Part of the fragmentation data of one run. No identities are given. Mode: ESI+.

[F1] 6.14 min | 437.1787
mass_to_charge: [95.088, 161.043, 191.047, 221.141, 225.192, 243.157, 261.170, 262.914, 270.173, 279.176, 284.143, 287.202, 288.199, 305.196, 305.222, 311.909, 329.885, 331.213, 341.261, 355.211, 357.222, 366.874, 375.235, 376.241, 383.155, 414.400, 419.175, 421.475]
relInt: [423, 195, 243, 237, 218, 477, 679, 231, 259, 259, 352, 269, 311, 211, 323, 269, 410, 624, 673, 291, 186, 247, 999, 500, 673, 221, 961, 208]

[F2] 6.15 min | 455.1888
mass_to_charge: [149.090, 157.079, 167.045, 223.130, 241.144, 242.910, 261.117, 261.165, 279.185, 313.206, 324.861, 348.883, 349.241, 351.868, 355.229, 356.888, 360.372, 368.878, 373.200, 375.208, 375.242, 375.274, 397.813, 398.856, 414.354, 435.149, 437.183, 438.184]
relInt: [94, 89, 105, 68, 66, 94, 67, 120, 133, 134, 80, 80, 96, 112, 132, 118, 114, 59, 130, 91, 86, 72, 79, 100, 59, 62, 999, 283]

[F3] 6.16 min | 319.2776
mass_to_charge: [133.087, 151.096, 152.099, 169.191, 237.115, 241.939, 269.919, 292.966, 298.938, 308.904, 310.171, 319.273]
relInt: [335, 999, 335, 298, 463, 472, 454, 312, 280, 335, 174, 252]

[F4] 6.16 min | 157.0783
mass_to_charge: [98.973, 117.929]
relInt: [168, 999]

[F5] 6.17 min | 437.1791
mass_to_charge: [85.099, 101.060, 175.079, 187.076, 190.957, 191.132, 195.101, 231.212, 241.144, 243.164, 261.171, 269.174, 288.194, 291.144, 331.210, 349.231, 357.231, 358.235, 373.225, 375.241, 376.238, 383.158, 405.886, 407.901, 416.289, 419.175, 420.174, 437.186]
relInt: [30, 29, 29, 34, 37, 28, 27, 28, 37, 131, 148, 53, 34, 28, 55, 56, 132, 36, 38, 177, 47, 54, 43, 28, 30, 205, 46, 999]

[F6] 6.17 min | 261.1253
mass_to_charge: [117.100, 149.137, 164.117, 166.057, 176.898, 202.091, 208.910, 215.113, 222.927, 228.849, 261.128]
relInt: [56, 18, 48, 56, 67, 54, 57, 62, 72, 55, 999]

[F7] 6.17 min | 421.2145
mass_to_charge: [121.101, 222.970, 241.038, 277.880, 289.173, 296.368, 301.044, 322.924, 331.348, 337.204, 339.230, 341.266, 342.264, 343.262, 346.387, 355.209, 357.257, 368.415, 380.871, 383.159, 385.194, 385.291, 386.879, 390.016, 401.179, 402.173, 419.176, 421.217]
relInt: [43, 43, 56, 42, 29, 40, 42, 39, 36, 42, 48, 999, 119, 57, 43, 33, 28, 36, 34, 70, 29, 34, 29, 39, 49, 28, 109, 108]

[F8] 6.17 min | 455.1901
mass_to_charge: [205.195, 213.109, 223.143, 225.149, 232.124, 239.146, 269.182, 283.175, 287.189, 331.210, 333.869, 339.209, 345.789, 347.669, 369.863, 373.192, 374.213, 375.242, 376.239, 382.338, 413.343, 417.133, 429.841, 430.859, 437.185, 438.192, 439.184, 444.482]
relInt: [105, 87, 75, 120, 95, 122, 72, 119, 87, 70, 74, 86, 120, 127, 90, 150, 77, 341, 87, 113, 90, 76, 86, 104, 999, 193, 79, 123]

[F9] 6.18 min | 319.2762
mass_to_charge: [89.057, 96.086, 111.080, 137.125, 141.088, 145.019, 151.099, 173.090, 208.068, 245.868, 291.890, 301.166, 317.213, 319.281]
relInt: [642, 806, 721, 392, 592, 606, 464, 471, 692, 678, 813, 735, 999, 585]

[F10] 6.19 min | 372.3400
mass_to_charge: [89.057, 283.262, 284.266, 319.188]
relInt: [21, 999, 207, 26]

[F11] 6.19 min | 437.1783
mass_to_charge: [177.116, 222.917, 223.141, 233.939, 276.152, 289.197, 292.906, 305.195, 306.041, 322.167, 331.213, 340.849, 343.280, 349.232, 351.123, 356.230, 359.152, 359.182, 365.142, 375.233, 376.800, 385.310, 401.180, 409.352, 415.953, 419.174, 420.176, 421.231]
relInt: [94, 110, 82, 112, 81, 86, 110, 81, 93, 141, 94, 94, 88, 96, 128, 85, 89, 84, 128, 310, 107, 90, 227, 100, 118, 999, 104, 164]

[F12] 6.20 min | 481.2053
mass_to_charge: [133.081, 157.009, 167.072, 187.146, 192.874, 225.132, 225.159, 227.205, 232.127, 243.161, 251.076, 287.185, 336.863, 346.951, 357.230, 367.880, 374.118, 374.916, 375.242, 401.260, 419.265, 420.273, 426.209, 442.160, 451.203, 459.258, 463.246, 479.383]
relInt: [327, 324, 582, 237, 231, 261, 321, 274, 378, 501, 244, 999, 327, 241, 231, 321, 237, 234, 591, 762, 905, 344, 237, 244, 304, 247, 361, 241]

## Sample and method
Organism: Homo sapiens
MS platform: maXis
This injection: extract: ethanol-water 1:1; material: facial skin swab; clinical group: healthy; method: C18 reverse phase, ESI positive, maXis
Title: Shiseido skin samples
MassIVE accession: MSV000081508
